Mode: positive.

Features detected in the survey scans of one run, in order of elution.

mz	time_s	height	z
434.377	906	7.5e1	-
623.619	906	7.4e1	-
449.386	906	6.8e1	-
409.354	906	6.2e1	-
627.560	906	5.7e1	-
511.394	906	4.4e1	-
149.954	906	4.3e1	-
493.459	906	1.6e2	-
489.412	906	1.0e2	-
440.354	906	9.0e1	-
141.963	906	8.5e1	-
664.671	906	7.9e1	1
433.355	906	7.2e1	-
425.382	906	7.0e1	-
684.626	906	6.7e1	-
654.584	906	6.3e1	-
682.613	906	5.0e1	-
583.601	906	4.6e1	-
691.689	906	4.1e1	-
438.401	907	1.7e2	-
579.563	907	1.0e2	-
672.627	907	6.8e1	-
700.653	907	5.2e1	-
702.684	907	4.5e1	-
584.504	907	1.1e2	-
595.598	907	7.0e1	-
647.620	907	6.2e1	-
804.604	907	4.1e1	-
497.487	908	1.4e2	-
488.424	908	1.3e2	-
557.480	908	8.6e1	-
573.521	908	8.6e1	-
609.615	908	8.1e1	-
601.534	908	7.9e1	-
501.422	908	7.6e1	-
633.606	908	7.3e1	-
457.463	908	6.6e1	-
555.445	908	6.5e1	-
472.396	908	5.2e1	-
593.575	908	1.0e2	-
650.654	908	9.9e1	-
572.442	908	9.9e1	-
451.402	908	9.9e1	-
637.634	908	6.0e1	-
270.284	908	5.7e1	-
313.911	908	5.5e1	-
383.217	908	5.3e1	-
393.316	908	4.4e1	-
484.388	909	1.4e2	-
284.914	909	1.1e2	-
674.652	909	7.9e1	-
425.389	909	7.1e1	-
473.372	909	6.8e1	-
672.641	909	6.6e1	-
443.335	909	5.9e1	-
380.333	909	5.7e1	-
427.401	909	5.5e1	-
420.360	909	5.4e1	-
567.568	909	9.9e1	-
423.363	909	9.5e1	-
471.478	909	7.9e1	-
652.670	909	7.2e1	-
626.557	909	6.9e1	-
668.608	909	6.7e1	-
678.677	909	5.8e1	1
444.360	909	5.7e1	-
457.353	909	5.4e1	-
165.994	909	5.2e1	-
486.500	909	4.9e1	-
363.287	909	4.3e1	-
256.917	909	4.2e1	-
659.516	909	4.2e1	-
398.373	909	3.8e1	-
378.328	909	3.6e1	-
117.965	909	3.6e1	-
141.989	910	1.6e2	-
505.460	910	1.4e2	-
440.428	910	1.2e2	-
628.558	910	1.2e2	-
630.594	910	1.2e2	-
575.527	910	1.2e2	-
445.346	910	9.3e1	-
439.399	910	8.3e1	-
441.426	910	6.8e1	-
661.638	910	6.1e1	-
286.912	910	4.9e1	-
223.992	910	1.4e2	-
499.407	910	6.7e1	-
688.670	910	6.6e1	-
401.288	910	6.6e1	-
419.335	910	5.5e1	-
414.407	910	5.1e1	-
663.668	910	5.1e1	-
677.665	910	5.0e1	-
158.967	910	4.9e1	-
337.260	910	3.8e1	-
483.471	911	1.6e2	-
572.513	911	1.6e2	-
616.574	911	1.4e2	-
141.966	911	1.2e2	-
486.395	911	6.7e1	-
111.329	911	5.2e1	-
156.994	911	4.5e1	-
302.902	911	4.2e1	-
703.682	911	3.8e1	-
616.447	911	3.7e1	-
563.526	911	1.4e2	-
686.638	911	6.8e1	-
582.502	911	6.5e1	-
673.637	911	4.6e1	-
761.583	911	4.1e1	-
383.339	911	3.8e1	-
567.556	912	1.3e2	-
491.440	912	1.3e2	-
517.448	912	1.0e2	-
445.338	912	8.8e1	-
702.670	912	5.2e1	-
611.510	912	4.1e1	-
456.454	912	1.6e2	-
563.535	912	1.3e2	-
112.522	912	1.3e2	-
453.419	912	1.2e2	-
474.409	912	9.4e1	-
702.534	912	9.4e1	-
110.022	912	8.9e1	-
658.502	912	8.3e1	1
397.274	912	7.0e1	-
527.530	912	6.6e1	-
611.631	912	5.8e1	-
458.470	912	5.8e1	-
744.567	912	4.6e1	-
114.020	912	3.7e1	-
113.020	913	1.3e2	-
553.551	913	1.2e2	-
449.387	913	9.5e1	-
605.579	913	9.4e1	-
475.403	913	9.3e1	-
115.970	913	8.1e1	-
617.588	913	7.2e1	-
672.523	913	6.5e1	-
513.421	913	6.3e1	-
420.355	913	5.2e1	-
494.818	913	4.9e1	-
665.662	913	4.5e1	-
256.271	913	4.1e1	-
519.472	913	1.7e2	-
442.439	913	1.1e2	-
100.015	913	9.6e1	-
654.600	913	7.5e1	-
716.556	913	6.8e1	-
494.812	913	5.3e1	-
429.322	913	4.9e1	-
692.685	913	4.7e1	-
256.917	913	3.9e1	-
608.608	914	1.9e2	-
632.602	914	1.5e2	-
503.430	914	1.0e2	-
396.341	914	1.0e2	-
421.356	914	9.5e1	-
515.438	914	9.1e1	-
145.961	914	7.8e1	-
533.484	914	1.7e2	-
600.548	914	1.5e2	-
450.406	914	1.4e2	-
545.484	914	1.4e2	-
624.635	914	1.3e2	-
111.282	914	5.9e1	-
625.648	914	5.3e1	-
689.652	914	4.9e1	-
686.527	914	3.9e1	-
547.503	915	1.7e2	-
186.985	915	1.7e2	-
571.491	915	1.3e2	-
554.455	915	8.9e1	-
500.424	915	8.8e1	-
601.537	915	8.5e1	-
101.014	915	5.9e1	-
712.648	915	5.3e1	-
700.665	915	5.0e1	-
149.028	915	4.5e1	-
703.527	915	4.3e1	-
595.472	915	4.3e1	-
415.304	915	4.3e1	-
354.295	915	4.2e1	-
418.345	915	3.7e1	-
610.622	915	1.3e2	-
243.890	915	1.1e2	1
642.577	915	1.1e2	-
284.918	915	9.4e1	-
513.519	915	9.4e1	-
635.623	915	8.6e1	-
540.447	915	8.6e1	-
335.278	915	8.5e1	-
447.369	915	7.7e1	-
500.514	915	7.0e1	-
682.617	915	6.7e1	-
643.569	915	6.6e1	-
597.503	915	5.6e1	-
241.889	915	5.3e1	-
432.358	915	5.0e1	-
